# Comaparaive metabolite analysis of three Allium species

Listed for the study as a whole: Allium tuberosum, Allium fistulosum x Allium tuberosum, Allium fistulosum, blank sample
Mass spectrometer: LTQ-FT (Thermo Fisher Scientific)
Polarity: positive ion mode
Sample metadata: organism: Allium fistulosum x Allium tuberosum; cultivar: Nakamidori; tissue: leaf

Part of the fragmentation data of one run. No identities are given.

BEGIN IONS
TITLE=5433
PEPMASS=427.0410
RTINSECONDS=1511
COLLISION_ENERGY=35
230.8760 8
265.1156 9
325.1328 6
337.0901 7
372.8237 7
391.0847 11
394.8731 6
408.9361 43
410.9854 100
411.9341 7
END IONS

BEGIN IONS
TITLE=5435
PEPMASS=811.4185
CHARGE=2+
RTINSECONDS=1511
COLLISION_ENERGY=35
666.0496 12
680.1097 46
681.0974 8
722.6205 13
736.5812 100
737.5092 19
787.7420 10
788.5444 11
1164.5422 15
1165.6100 11
END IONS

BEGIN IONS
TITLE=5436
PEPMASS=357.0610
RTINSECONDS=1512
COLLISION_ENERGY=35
325.0298 10
339.0401 100
341.0178 14
END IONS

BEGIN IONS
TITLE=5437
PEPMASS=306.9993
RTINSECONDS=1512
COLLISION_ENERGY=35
261.1584 3
265.8680 100
278.9706 4
283.0746 3
283.7488 3
289.1473 2
END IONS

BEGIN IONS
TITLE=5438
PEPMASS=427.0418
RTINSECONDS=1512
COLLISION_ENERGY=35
278.1035 9
287.0881 6
322.8985 8
325.0955 8
391.1101 15
394.9767 8
408.4271 15
409.1055 39
410.9125 100
411.9256 6
END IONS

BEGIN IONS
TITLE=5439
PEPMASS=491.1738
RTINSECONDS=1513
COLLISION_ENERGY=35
169.0405 4
225.1356 25
243.1311 100
473.1488 5
END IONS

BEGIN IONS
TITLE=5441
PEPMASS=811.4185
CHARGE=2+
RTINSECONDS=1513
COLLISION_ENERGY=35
666.0400 12
679.8024 29
680.5222 29
722.6109 11
736.5941 100
737.5557 13
788.1253 17
789.0635 7
1164.5824 19
1165.5945 9
END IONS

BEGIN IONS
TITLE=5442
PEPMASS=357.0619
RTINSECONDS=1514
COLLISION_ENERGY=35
325.0185 11
339.0423 100
341.0159 14
END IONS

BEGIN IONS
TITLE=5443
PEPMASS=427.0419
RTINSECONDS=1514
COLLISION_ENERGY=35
278.0929 8
287.0993 8
325.2709 6
351.0820 6
367.0732 7
391.1345 8
394.9282 12
408.4118 10
409.2561 28
410.9766 100
END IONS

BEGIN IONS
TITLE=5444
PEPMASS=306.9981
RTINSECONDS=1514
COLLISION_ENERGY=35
130.1540 4
243.9833 4
247.1664 4
261.1105 7
261.9782 3
265.9675 100
278.9289 9
280.0103 5
289.1596 9
292.0085 4
END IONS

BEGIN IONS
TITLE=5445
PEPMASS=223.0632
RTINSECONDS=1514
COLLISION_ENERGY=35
207.0702 100
209.0650 8
END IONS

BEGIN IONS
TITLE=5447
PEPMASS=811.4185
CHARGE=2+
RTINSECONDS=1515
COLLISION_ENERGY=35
666.0651 11
680.0782 46
681.0165 13
722.7068 12
736.5862 100
737.5704 14
788.0994 18
1065.5454 6
1164.5573 17
1165.5474 9
END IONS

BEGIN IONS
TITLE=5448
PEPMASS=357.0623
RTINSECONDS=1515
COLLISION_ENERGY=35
325.0846 11
339.0568 100
340.9672 14
END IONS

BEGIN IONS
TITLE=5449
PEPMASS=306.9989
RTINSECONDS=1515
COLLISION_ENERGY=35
220.9398 3
246.9275 3
261.2200 10
262.7255 6
265.3163 18
265.9203 100
278.9969 6
288.2899 7
289.0974 12
292.0738 3
END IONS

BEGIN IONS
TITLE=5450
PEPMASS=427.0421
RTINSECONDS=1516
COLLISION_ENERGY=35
278.1210 6
287.0760 6
322.8799 7
337.2490 7
391.1700 5
395.0417 9
396.0882 5
408.9786 33
411.0100 100
412.0539 4
END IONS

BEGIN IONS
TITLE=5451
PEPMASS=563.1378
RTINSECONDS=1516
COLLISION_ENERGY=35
329.2155 45
433.1854 37
475.8049 32
531.0910 21
533.6140 100
534.6611 46
544.1358 19
545.0486 49
549.0758 36
554.5025 28
END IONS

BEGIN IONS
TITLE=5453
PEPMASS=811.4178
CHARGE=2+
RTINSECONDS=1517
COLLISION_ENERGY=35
666.0839 11
680.0727 49
680.9747 9
736.6033 100
737.4913 19
787.7743 10
788.5685 13
793.2420 8
1164.4606 15
1165.5266 12
END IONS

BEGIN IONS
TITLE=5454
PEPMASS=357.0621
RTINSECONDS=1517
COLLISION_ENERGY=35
325.0442 11
339.0337 100
340.9973 14
END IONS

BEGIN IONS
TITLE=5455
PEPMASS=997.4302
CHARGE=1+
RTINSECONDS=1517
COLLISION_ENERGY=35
682.2808 26
753.2334 59
771.2382 37
789.2687 100
803.2028 48
817.2086 45
835.1976 80
915.2579 39
951.0756 61
979.4045 51
END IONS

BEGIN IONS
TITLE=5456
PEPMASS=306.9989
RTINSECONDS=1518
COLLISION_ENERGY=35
261.1356 23
263.0112 55
264.0490 19
265.0800 28
266.0564 100
279.0391 25
280.0309 31
288.3296 34
289.1307 41
291.0260 44
END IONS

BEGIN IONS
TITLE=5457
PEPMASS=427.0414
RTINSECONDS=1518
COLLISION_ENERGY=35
260.8978 4
278.2938 7
322.9211 9
351.1824 3
380.9929 4
395.0971 8
408.3296 6
409.0147 13
410.9528 100
412.0339 7
END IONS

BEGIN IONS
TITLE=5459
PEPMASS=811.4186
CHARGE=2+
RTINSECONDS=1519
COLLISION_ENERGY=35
666.1600 16
679.8408 39
680.5359 35
722.6482 15
736.2944 79
737.0284 100
788.1222 26
801.7955 10
1164.5658 24
1165.5875 16
END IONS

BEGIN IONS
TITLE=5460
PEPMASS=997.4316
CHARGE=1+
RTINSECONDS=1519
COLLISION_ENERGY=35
682.1335 15
753.2631 66
771.2548 27
789.1304 100
803.1772 41
817.1527 44
835.0593 78
915.2388 30
951.1831 68
979.4576 46
END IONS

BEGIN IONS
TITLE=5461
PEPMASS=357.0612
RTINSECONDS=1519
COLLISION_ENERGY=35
325.0211 11
339.0416 100
341.0071 14
END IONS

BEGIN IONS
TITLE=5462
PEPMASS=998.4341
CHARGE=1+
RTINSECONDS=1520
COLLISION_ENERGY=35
753.1899 49
771.2250 30
789.1592 100
790.1388 24
803.1808 27
817.2327 42
835.0842 69
915.1483 24
951.2173 64
979.2545 46
END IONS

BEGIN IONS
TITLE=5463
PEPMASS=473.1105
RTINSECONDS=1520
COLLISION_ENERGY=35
217.0015 4
267.1410 70
276.9605 7
279.0864 8
309.0771 18
338.9532 8
368.9048 40
387.1091 59
429.0603 100
454.9613 5
END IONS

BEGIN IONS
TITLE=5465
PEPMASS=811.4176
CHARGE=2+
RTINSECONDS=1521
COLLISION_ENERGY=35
680.0843 43
681.0123 10
722.6032 11
736.5909 100
737.6289 14
787.8709 9
788.5706 11
1065.5367 9
1164.5608 14
1165.5300 12
END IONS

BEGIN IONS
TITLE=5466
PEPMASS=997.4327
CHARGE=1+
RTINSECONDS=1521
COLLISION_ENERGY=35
682.3234 21
753.1734 62
771.1448 34
789.0878 100
803.1299 30
817.3203 40
835.0261 75
915.2025 35
951.2295 79
979.2355 53
END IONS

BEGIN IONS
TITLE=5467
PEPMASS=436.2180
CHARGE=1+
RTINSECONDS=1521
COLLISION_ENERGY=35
192.2170 21
195.2053 100
314.1530 20
316.9719 19
395.0697 36
404.3789 39
417.1292 28
418.0249 70
420.8468 39
426.6506 27
END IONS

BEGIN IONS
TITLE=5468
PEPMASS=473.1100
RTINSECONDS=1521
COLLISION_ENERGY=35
267.0336 68
276.9837 6
279.0116 9
308.9357 17
338.8643 9
368.3463 5
368.9768 39
387.0259 61
429.0297 100
454.9857 4
END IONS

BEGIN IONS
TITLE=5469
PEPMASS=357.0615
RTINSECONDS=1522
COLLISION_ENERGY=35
325.0430 11
339.0758 100
341.0637 14
END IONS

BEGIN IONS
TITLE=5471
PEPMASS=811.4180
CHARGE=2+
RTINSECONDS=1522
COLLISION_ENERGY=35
665.7663 7
680.0540 48
681.0447 8
723.1238 8
736.5965 100
737.5378 12
788.1563 16
801.6910 7
1164.5250 14
1165.5166 11
END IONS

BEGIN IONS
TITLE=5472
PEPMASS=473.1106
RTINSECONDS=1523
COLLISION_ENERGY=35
216.9596 6
267.1851 72
277.0703 5
279.0962 9
309.1431 16
338.8936 8
368.4028 11
369.0714 31
386.9770 64
428.9820 100
END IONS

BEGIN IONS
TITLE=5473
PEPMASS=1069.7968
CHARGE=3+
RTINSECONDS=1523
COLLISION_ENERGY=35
1023.0504 24
1032.5039 91
1054.8113 24
1357.9485 36
1409.2686 32
1443.0736 21
1451.6923 35
1465.3666 100
1466.0636 39
1548.0304 55
END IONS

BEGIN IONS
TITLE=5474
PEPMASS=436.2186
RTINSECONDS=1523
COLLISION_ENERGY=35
195.0760 67
358.9478 26
389.7046 35
404.1340 32
408.0453 37
418.1300 100
419.1240 51
420.8602 67
422.1132 49
427.1898 37
END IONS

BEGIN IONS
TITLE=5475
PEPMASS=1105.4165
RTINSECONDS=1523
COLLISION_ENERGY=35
666.7264 20
757.0023 29
789.2896 28
911.1989 43
919.3687 11
943.0912 47
951.5371 13
982.1487 16
991.1313 9
1073.3650 100
END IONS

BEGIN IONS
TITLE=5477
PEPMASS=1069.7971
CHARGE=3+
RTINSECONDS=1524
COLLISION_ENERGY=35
1026.8063 26
1032.6716 98
1408.9932 31
1443.4706 32
1451.9600 23
1465.3356 29
1465.9937 100
1466.6942 20
1499.8573 21
1548.7021 26
END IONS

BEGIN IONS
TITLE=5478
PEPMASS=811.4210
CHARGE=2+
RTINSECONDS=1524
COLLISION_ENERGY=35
666.0732 12
680.0948 52
681.0475 6
722.6434 14
736.6130 100
737.6463 15
788.1476 18
793.6328 7
1164.5322 17
1165.5276 13
END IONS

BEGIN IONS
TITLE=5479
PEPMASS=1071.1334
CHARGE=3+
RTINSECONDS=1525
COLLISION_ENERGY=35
1027.1256 23
1033.1621 100
1055.4807 17
1409.7947 21
1443.9244 15
1452.2648 18
1466.4132 81
1467.2244 33
1548.6925 18
1549.3759 22
END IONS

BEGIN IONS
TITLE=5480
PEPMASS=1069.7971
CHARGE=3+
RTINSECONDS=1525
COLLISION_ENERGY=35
1032.2422 100
1054.9236 22
1357.5890 22
1408.7964 48
1415.9149 24
1443.0709 24
1465.0681 53
1465.6902 97
1499.2084 26
1547.7025 36
END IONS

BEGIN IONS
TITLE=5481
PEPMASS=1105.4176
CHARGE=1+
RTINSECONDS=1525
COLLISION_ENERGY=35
666.3984 15
753.1120 19
757.2296 18
788.9807 40
911.1543 33
943.2550 60
950.1677 19
951.4592 21
981.8098 18
1073.2915 100
END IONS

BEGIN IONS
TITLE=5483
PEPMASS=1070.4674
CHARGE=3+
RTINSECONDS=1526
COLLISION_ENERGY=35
1023.2157 15
1032.7786 100
1055.0859 22
1409.3695 30
1443.2112 29
1451.7028 22
1465.4578 50
1466.2698 87
1500.2133 17
1548.6129 27
END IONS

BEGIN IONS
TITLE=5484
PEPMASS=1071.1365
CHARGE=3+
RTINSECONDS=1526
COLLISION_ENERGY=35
1032.7526 58
1033.3728 60
1409.2919 24
1410.1641 23
1443.7540 24
1451.9996 27
1465.8561 38
1466.6333 100
1467.3395 42
1548.8413 27
END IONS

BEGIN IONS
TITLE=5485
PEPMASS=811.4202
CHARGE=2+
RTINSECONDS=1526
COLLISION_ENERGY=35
666.1603 13
680.1288 51
722.4045 10
723.2792 8
736.5884 100
737.5201 22
787.9016 11
788.5614 11
1164.6455 14
1165.6047 13
END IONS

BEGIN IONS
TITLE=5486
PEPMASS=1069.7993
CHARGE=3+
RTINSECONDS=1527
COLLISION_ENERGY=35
1032.2941 100
1054.9351 18
1357.5391 19
1408.6981 24
1443.0852 19
1451.0714 13
1451.6727 15
1464.9166 41
1465.5686 80
1547.6439 16
END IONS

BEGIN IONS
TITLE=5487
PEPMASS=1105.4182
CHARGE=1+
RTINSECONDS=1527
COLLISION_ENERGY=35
753.1583 34
757.1298 26
789.1548 42
790.2516 20
911.2661 51
919.2150 19
943.0824 45
950.1904 27
951.1437 31
1073.2712 100
END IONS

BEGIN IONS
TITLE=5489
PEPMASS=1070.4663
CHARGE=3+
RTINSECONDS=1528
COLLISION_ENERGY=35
1032.7062 88
1055.3254 18
1358.2856 18
1409.2670 30
1442.8710 18
1443.6339 24
1451.7838 20
1465.8287 100
1466.7606 23
1548.3744 33
END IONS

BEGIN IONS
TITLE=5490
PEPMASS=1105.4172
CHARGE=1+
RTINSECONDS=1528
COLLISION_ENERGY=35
739.0292 13
753.2446 24
757.2831 21
789.2579 41
911.1501 47
919.3246 17
943.1180 38
950.3297 17
951.3414 15
1073.1887 100
END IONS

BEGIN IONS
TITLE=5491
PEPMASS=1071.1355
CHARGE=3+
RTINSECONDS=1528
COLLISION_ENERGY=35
1023.6604 14
1033.1018 100
1359.0273 13
1410.3126 22
1443.7645 27
1452.2681 16
1465.9915 61
1466.8312 69
1500.2689 16
1548.8458 24
END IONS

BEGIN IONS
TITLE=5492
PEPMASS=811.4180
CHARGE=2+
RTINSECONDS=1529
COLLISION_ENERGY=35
665.8127 8
680.0724 47
681.0141 9
722.3760 8
723.1310 8
736.5602 100
737.5019 17
788.1431 17
1164.5366 18
1165.5577 10
END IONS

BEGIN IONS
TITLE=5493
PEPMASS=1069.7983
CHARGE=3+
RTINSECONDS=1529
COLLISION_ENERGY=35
1026.2587 15
1032.1880 54
1037.4153 13
1357.4775 13
1408.8287 18
1442.7050 18
1456.2196 20
1465.2423 100
1498.9208 15
1547.7094 35
END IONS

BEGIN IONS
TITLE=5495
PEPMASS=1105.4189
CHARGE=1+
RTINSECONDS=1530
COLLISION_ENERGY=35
753.3017 36
757.3203 22
771.3273 12
789.1943 52
911.1162 46
915.2273 13
919.2517 12
943.2363 41
951.0845 25
1073.2820 100
END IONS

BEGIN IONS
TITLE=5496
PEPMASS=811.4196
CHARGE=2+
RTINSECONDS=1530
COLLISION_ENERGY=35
666.0518 10
680.0817 50
680.9906 9
722.6418 13
736.6043 100
737.5688 18
787.9037 9
788.5800 11
1164.5522 15
1165.5552 9
END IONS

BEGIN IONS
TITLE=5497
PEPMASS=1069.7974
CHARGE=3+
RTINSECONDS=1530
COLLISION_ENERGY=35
1009.4243 18
1032.1544 19
1032.7950 98
1055.1641 28
1358.0819 36
1409.3036 40
1442.9747 25
1465.4852 57
1466.2178 100
1548.3699 56
END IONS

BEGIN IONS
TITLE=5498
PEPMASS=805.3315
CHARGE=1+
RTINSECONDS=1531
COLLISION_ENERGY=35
490.2744 5
520.2485 4
522.2995 100
611.1525 5
643.1528 71
652.2493 8
682.1971 3
684.2206 90
737.2604 6
773.1489 35
END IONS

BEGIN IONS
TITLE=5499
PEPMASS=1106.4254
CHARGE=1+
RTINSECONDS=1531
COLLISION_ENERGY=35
753.1981 52
789.1566 92
790.1396 43
911.1906 72
912.2031 44
943.1692 48
944.2932 42
951.2793 42
1073.2766 100
1074.2700 81
END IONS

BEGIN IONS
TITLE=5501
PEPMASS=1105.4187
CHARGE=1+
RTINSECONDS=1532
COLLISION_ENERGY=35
753.2987 26
757.2552 23
771.4225 17
789.2751 29
911.1631 55
915.1967 14
919.2513 18
943.0287 43
951.1365 25
1073.2347 100
END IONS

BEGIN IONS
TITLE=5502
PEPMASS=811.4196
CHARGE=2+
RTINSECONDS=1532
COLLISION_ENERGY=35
665.7668 8
666.5357 8
680.0723 53
681.1119 9
736.5834 100
737.4929 19
788.1672 18
793.1608 8
1164.5869 20
1165.6111 8
END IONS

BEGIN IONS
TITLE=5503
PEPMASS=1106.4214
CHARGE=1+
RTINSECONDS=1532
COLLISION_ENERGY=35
753.2499 26
789.2109 51
790.2866 38
911.2336 38
912.2479 37
943.2351 28
944.3402 28
951.1388 24
1073.3245 81
1074.3241 100
END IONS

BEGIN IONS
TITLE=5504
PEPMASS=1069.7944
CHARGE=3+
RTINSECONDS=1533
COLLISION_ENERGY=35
1032.3137 100
1054.8296 18
1357.8087 18
1408.9222 23
1443.2416 22
1451.5270 17
1465.2391 75
1466.0664 46
1499.6195 18
1547.8004 21
END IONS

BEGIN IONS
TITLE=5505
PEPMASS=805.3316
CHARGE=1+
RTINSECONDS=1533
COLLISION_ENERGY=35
478.2337 3
490.1163 3
520.3069 4
522.2885 100
611.2713 10
643.1529 76
652.2233 13
684.3179 97
737.1315 6
773.1992 41
END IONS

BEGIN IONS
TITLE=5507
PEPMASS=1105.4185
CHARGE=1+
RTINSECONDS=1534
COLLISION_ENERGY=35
753.2482 14
757.2935 18
788.7798 12
789.4216 20
911.1920 39
919.2645 12
943.1229 27
950.3497 14
951.2906 11
1073.2950 100
END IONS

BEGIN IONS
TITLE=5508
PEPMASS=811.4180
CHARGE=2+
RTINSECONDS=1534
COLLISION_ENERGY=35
666.0876 20
680.0832 67
722.6151 17
736.3372 78
737.0187 100
788.1183 29
1065.5134 13
1164.6294 24
1165.5686 15
1221.5508 10
END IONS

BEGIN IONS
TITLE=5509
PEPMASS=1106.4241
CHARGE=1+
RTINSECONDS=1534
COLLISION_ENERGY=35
758.2291 19
789.2992 17
911.1488 22
912.1918 38
943.0232 17
944.2073 27
951.2527 21
983.2189 16
1073.3846 44
1074.3367 100
END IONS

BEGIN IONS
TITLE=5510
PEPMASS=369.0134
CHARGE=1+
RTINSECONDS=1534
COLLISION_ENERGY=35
112.9787 7
136.9489 7
153.0513 3
154.8858 100
197.0968 5
214.9960 24
294.1234 2
353.0794 10
END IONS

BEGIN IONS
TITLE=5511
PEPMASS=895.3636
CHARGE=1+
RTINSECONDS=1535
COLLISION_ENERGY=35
548.3041 13
568.2363 5
580.1803 21
683.2309 6
700.6906 5
701.2968 33
715.2759 2
733.1347 100
849.6469 3
END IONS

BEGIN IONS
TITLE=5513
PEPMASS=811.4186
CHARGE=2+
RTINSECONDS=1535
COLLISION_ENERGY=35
666.0134 12
679.8022 30
680.4722 31
722.5903 15
736.5779 100
737.5131 22
787.8174 10
788.5715 13
1164.5249 18
1165.5256 12
END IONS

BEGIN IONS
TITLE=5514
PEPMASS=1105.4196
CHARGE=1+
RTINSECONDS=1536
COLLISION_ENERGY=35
757.2342 23
789.1732 14
883.2458 8
911.1796 48
919.1819 12
943.1017 17
950.2216 16
951.2756 9
982.0444 12
1073.2836 100
END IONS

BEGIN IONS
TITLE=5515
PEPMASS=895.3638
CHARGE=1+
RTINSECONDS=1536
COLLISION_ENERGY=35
548.2685 17
568.1621 5
580.2664 23
683.3445 6
701.1350 47
715.2910 2
733.1190 100
863.0321 5
END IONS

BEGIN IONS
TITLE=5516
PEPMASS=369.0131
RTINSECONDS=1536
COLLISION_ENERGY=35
112.8715 8
136.9808 5
153.0862 3
154.9026 100
197.0867 3
215.0547 32
327.1838 2
353.0866 7
END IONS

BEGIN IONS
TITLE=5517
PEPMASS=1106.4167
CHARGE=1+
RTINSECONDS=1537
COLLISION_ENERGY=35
758.2963 17
790.0950 9
911.5808 12
912.3488 33
920.3566 11
944.1866 18
951.3004 16
983.2700 8
1073.2345 9
1074.3262 100
END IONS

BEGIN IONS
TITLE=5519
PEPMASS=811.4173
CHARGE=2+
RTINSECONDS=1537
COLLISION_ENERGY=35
680.1175 43
681.0357 11
722.6124 12
736.6219 100
737.5090 17
788.1349 20
793.2133 7
1065.5770 7
1164.5820 17
1165.5774 9
END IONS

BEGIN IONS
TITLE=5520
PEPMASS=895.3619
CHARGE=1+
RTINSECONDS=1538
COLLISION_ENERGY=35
548.1579 16
568.1382 4
580.2072 21
683.2377 10
701.0992 51
715.3227 3
733.0914 100
863.0964 6
END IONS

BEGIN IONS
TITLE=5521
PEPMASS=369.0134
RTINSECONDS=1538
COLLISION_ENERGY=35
112.9846 4
137.0078 3
154.9807 100
215.0269 25
280.9730 4
324.2638 4
337.0967 4
351.1264 6
353.0692 13
357.0309 3
END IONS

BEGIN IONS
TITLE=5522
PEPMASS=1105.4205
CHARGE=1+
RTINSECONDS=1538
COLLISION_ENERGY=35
721.3164 7
739.2941 6
757.2383 23
911.1096 36
919.2806 16
943.1316 14
950.2549 11
951.2827 5
982.2317 9
1073.2104 100
END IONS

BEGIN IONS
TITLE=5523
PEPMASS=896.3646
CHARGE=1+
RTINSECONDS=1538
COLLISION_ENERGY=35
548.2127 14
549.2515 15
580.2388 15
581.2837 22
684.4088 10
701.1461 27
702.1127 57
733.2321 53
734.1600 100
864.1102 5
END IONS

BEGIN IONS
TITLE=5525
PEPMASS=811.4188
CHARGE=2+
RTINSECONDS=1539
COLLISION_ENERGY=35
666.1168 22
680.0889 83
722.5330 23
736.2827 94
737.0469 100
788.1262 29
801.6868 13
1065.4939 14
1164.5007 26
1165.5463 19
END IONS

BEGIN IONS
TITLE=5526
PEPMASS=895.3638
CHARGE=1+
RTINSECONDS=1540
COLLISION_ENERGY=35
548.1691 16
568.2191 5
580.2224 22
683.3206 9
701.1052 53
715.1244 3
733.2187 100
863.0004 5
END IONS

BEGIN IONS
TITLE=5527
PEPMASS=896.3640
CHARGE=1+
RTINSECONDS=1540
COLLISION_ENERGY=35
548.1461 13
549.2160 13
580.2407 15
581.2485 22
684.2344 9
701.0919 31
702.2208 48
733.1153 60
734.1577 100
864.1926 8
END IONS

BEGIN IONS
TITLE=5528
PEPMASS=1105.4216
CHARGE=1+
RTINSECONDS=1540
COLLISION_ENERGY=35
721.3265 9
739.2669 10
757.2073 22
911.1791 42
919.2582 16
943.1782 20
950.2417 15
982.1462 10
1072.7336 10
1073.3459 100
END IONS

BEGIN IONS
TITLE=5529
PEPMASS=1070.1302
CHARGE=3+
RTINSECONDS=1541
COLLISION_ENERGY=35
1032.3914 100
1033.1621 33
1408.8121 29
1442.9156 29
1443.6938 22
1451.9209 21
1456.7407 25
1465.4554 74
1466.2416 97
1548.4457 34
END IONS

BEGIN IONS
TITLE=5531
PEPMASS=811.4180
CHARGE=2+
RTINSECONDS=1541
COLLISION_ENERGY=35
665.8318 13
680.1179 85
722.7100 23
736.3937 100
737.0628 94
788.1534 31
793.2902 16
1065.5328 14
1164.5896 28
1165.5735 14
END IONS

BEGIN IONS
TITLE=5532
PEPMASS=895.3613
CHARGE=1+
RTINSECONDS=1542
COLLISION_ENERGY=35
548.2995 23
568.2737 7
580.1946 30
683.4894 7
701.0901 79
715.2704 4
732.6451 11
733.2523 100
854.0689 8
863.1654 12
END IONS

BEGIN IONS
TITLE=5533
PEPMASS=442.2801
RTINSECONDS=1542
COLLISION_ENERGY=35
270.2082 2
288.2261 5
304.1654 2
306.1542 100
END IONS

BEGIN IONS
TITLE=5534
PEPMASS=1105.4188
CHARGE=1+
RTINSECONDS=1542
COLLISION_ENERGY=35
739.2955 6
757.1861 20
788.2302 6
911.2427 37
919.3639 17
943.2643 17
950.2915 14
951.3361 6
982.1917 10
1073.3002 100
END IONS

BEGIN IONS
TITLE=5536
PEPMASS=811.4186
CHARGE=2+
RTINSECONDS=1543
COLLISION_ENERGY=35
666.0184 15
679.7842 25
680.4952 27
722.6668 11
736.6172 100
737.6009 14
788.1723 18
801.7532 7
1164.5001 16
1165.5670 10
END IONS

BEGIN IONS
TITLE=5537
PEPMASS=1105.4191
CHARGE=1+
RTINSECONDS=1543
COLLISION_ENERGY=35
721.2986 6
757.2166 22
788.2699 6
911.3102 40
919.3530 15
943.1521 16
950.1483 14
951.2985 6
982.1741 9
1073.2415 100
END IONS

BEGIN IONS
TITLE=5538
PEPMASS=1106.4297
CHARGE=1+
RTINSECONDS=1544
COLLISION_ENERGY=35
757.2968 18
758.2454 16
911.1805 28
912.2788 38
919.3555 13
943.1893 11
944.1990 15
951.2233 15
1073.2203 54
1074.2241 100
END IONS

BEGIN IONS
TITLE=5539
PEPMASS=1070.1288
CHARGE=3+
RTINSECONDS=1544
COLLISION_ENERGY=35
1008.7605 18
1032.4178 100
1409.2123 24
1442.8148 29
1451.2407 19
1465.0889 61
1465.8910 75
1499.2815 21
1547.6349 29
1548.4701 20
END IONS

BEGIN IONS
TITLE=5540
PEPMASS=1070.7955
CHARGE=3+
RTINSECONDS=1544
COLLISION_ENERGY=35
1032.7328 100
1033.5208 15
1055.2517 18
1409.2086 25
1443.2184 24
1451.8180 15
1465.5735 56
1466.3689 95
1548.3160 32
1549.1793 23
END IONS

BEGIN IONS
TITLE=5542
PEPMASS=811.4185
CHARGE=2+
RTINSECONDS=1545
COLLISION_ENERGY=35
666.0410 20
679.7708 39
680.5881 52
722.5746 19
736.3188 83
737.0833 100
788.1052 31
1065.5510 15
1164.5060 28
1165.5802 15
END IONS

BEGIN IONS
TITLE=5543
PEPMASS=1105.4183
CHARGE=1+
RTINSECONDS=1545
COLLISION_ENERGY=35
721.2676 7
757.2371 15
789.3533 5
911.1726 37
919.3080 15
943.2571 13
950.3059 10
951.3033 7
982.1975 9
1073.1763 100
END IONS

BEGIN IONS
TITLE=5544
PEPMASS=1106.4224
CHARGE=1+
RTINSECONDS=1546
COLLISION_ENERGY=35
757.2357 23
758.2736 16
911.2310 42
912.3036 35
919.2512 14
943.1885 17
944.2350 17
951.2408 19
1073.2576 85
1074.2484 100
END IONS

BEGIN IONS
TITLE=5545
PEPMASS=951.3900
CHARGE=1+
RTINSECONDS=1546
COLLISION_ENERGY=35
757.2963 12
789.2648 11
796.2419 22
828.2208 7
883.1999 2
901.2538 6
919.3884 100
933.4344 4
END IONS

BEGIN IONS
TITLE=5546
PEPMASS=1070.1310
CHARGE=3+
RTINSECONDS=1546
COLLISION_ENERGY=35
1032.6052 98
1358.0863 32
1408.8210 24
1409.7692 14
1442.9365 22
1464.9847 17
1465.7787 100
1466.5763 21
1547.9127 18
1548.7651 28
END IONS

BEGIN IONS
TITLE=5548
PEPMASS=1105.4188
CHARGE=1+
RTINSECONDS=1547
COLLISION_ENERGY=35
721.2521 9
739.1878 6
757.2346 22
911.3140 43
919.2385 18
943.2791 20
950.1659 16
951.2407 9
982.1946 9
1073.1744 100
END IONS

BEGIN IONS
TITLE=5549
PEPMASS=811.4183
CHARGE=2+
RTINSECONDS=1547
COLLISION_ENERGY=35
666.0930 13
680.1016 51
681.0369 12
722.4121 8
723.0347 8
736.5787 100
737.4902 19
788.1412 19
1164.5754 17
1165.5200 10
END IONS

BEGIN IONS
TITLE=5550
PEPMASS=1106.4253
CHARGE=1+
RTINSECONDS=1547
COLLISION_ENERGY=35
757.3188 18
758.2631 18
911.1652 30
912.1381 45
920.2948 15
943.1194 14
944.1525 16
951.2262 17
1073.3508 62
1074.3047 100
END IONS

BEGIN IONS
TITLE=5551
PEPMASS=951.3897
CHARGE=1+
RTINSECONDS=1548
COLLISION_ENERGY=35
757.2265 13
789.1873 14
796.2463 24
828.2211 7
883.3392 2
901.2474 5
919.2642 100
933.2713 3
END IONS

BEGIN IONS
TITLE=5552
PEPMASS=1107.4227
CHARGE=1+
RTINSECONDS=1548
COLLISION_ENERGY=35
758.3101 15
759.3089 15
912.2894 37
913.2751 39
920.3002 12
944.3160 14
951.1797 14
952.2841 16
1074.2810 97
1075.2909 100
END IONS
